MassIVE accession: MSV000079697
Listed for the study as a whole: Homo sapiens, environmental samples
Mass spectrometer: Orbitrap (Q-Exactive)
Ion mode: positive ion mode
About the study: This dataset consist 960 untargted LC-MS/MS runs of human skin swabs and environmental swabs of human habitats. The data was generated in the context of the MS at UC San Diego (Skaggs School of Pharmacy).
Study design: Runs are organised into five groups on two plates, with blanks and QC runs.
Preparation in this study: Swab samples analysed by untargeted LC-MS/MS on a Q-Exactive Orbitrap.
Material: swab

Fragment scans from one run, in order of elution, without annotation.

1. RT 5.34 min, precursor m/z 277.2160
79.0548 48
81.0704 100
93.0704 85
95.0496 50
95.0860 79
107.0858 70
109.1015 53
121.1013 51
151.1116 69
235.1692 50

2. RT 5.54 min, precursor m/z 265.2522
81.0705 83
83.0861 55
95.0860 100
97.1016 44
107.0859 30
109.1015 68
121.1014 47
123.1170 40
135.1169 41
247.2420 34

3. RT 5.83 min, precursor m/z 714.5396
89.0602 17
133.0859 11
283.2629 100
284.2663 22

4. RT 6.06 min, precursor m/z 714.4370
89.0602 6
589.4281 100
590.4313 39
591.4345 5
633.4539 23
634.4577 19
635.4607 5

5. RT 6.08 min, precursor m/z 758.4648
633.4545 100
634.4580 42
635.4607 6
677.4803 10
678.4841 10

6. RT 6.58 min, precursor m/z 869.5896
85.1027 17
87.0454 22
89.0602 100
117.0926 22
133.0859 47
177.1140 8
661.4847 34
772.6113 44
773.6323 15
789.6210 8

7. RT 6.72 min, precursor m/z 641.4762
81.0705 15
83.0868 4
89.0613 5
93.0713 5
95.0870 6
109.1028 6
194.9304 7
411.3107 5
411.3621 100
412.3654 37

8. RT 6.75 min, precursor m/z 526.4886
89.0610 16
224.2370 28
236.2374 100
237.2450 22
250.2527 85
252.2724 17
264.2683 66
265.2762 16
490.4717 18
510.4991 28

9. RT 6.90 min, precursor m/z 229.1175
106.0403 17
110.0729 14
147.0683 65
147.0807 23
148.0886 26
149.0841 19
187.0981 50
188.0941 30
188.1083 100
189.1140 27

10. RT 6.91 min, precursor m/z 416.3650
150.0694 21
151.0754 100
152.0820 16
164.0849 4
177.0927 6
191.0916 6
191.1095 32
416.3644 83

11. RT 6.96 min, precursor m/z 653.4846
85.0776 9
87.0933 15
95.0871 4
225.1133 10
241.1080 4
395.3741 3
411.3693 5
529.4131 3
573.4469 5
653.4839 100

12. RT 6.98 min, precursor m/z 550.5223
81.0710 19
89.0609 18
95.0872 25
109.1023 16
262.2530 100
266.2481 40
280.2634 50
294.2843 22
298.2777 18
470.3984 21

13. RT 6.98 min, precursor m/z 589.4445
85.0774 6
89.0608 7
184.0755 4
266.1078 3
282.2230 4
283.9479 3
305.1769 4
413.1152 3
491.4308 4
589.4430 100

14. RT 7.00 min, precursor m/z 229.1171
106.0415 19
122.0720 17
147.0683 55
147.0807 22
148.0889 27
149.0842 22
187.0980 43
188.0939 24
188.1083 100
189.1140 32

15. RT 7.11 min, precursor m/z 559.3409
204.9571 7
222.9647 62
279.0270 100
280.0303 17
281.0293 6
335.0898 13

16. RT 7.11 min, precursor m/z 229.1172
106.0406 19
122.0717 15
147.0683 64
147.0807 22
148.0887 35
149.0840 21
187.0978 42
188.0940 28
188.1083 100
189.1140 32

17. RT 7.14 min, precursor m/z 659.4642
87.0453 1
95.0868 1
217.1465 1
249.1135 1
333.1700 1
419.2563 8
420.2632 3
491.2852 4
492.2854 1
659.4640 100

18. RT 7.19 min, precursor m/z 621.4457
85.0773 4
89.0611 8
90.9776 4
181.9236 4
198.7812 4
211.0975 8
533.7145 4
539.2054 4
618.8318 4
621.4485 100

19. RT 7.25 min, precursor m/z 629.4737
90.9777 10
97.1022 6
111.0454 6
120.0575 7
317.1723 100
318.1787 10
340.3769 6
474.3195 11
586.7456 7
629.4763 63

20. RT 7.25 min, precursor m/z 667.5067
81.0712 2
87.0929 2
89.0610 2
109.1033 2
226.9539 3
239.1284 8
578.4882 2
597.5936 2
636.5276 2
667.5067 100

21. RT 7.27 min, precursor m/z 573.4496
89.0610 10
133.0871 6
233.1146 100
234.1223 16
283.2643 8
573.4471 80

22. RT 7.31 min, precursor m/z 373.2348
90.9772 71
185.8025 5
327.2275 100
328.0479 5
328.2365 26
367.9193 6
373.2381 22

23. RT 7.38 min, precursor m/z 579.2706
142.9385 20
164.9205 100

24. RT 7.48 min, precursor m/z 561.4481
81.0710 3
95.0869 2
254.2884 4
442.3680 15
443.3731 3
509.0362 3
561.4479 100

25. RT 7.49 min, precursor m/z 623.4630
85.0771 3
151.0628 3
152.0441 3
211.0941 65
485.3859 3
623.4630 100

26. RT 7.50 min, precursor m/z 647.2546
142.9386 32
164.9205 100
232.9076 31

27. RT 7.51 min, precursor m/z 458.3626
81.0710 6
95.0867 5
255.0607 6
381.3228 15
398.3454 19
399.3359 23
400.3321 11
416.3565 5
440.3592 12
458.3634 100

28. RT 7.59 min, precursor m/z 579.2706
142.9385 18
164.9205 100
262.2530 11

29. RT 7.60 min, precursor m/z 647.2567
142.9385 32
164.9205 100
232.9078 30

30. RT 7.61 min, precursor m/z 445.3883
81.0711 4
95.0869 5
105.0713 4
109.1025 2
133.1026 2
145.1030 2
159.1190 5
367.3420 5
368.3436 3
445.3872 100

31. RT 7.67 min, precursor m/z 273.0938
111.0812 4
112.0880 3
136.0882 4
150.1044 8
163.0999 4
165.0103 7
165.1161 3
174.0110 7
230.9682 7
273.0940 100

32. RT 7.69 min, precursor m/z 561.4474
79.0555 2
90.9780 4
95.0869 3
121.1027 2
149.8834 2
262.2530 26
318.2661 3
442.3776 13
443.3767 3
561.4477 100

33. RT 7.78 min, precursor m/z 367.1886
80.9485 11
90.9772 9
142.9386 88
164.9228 9
184.8889 15
268.0615 26
270.0595 11
309.0881 17
311.0871 10
367.1887 100

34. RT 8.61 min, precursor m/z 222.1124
119.0493 38
149.0233 100
155.9748 91
156.9825 43
159.9715 22
177.0569 23
177.9563 56
178.1227 31
200.9722 92
222.1160 82
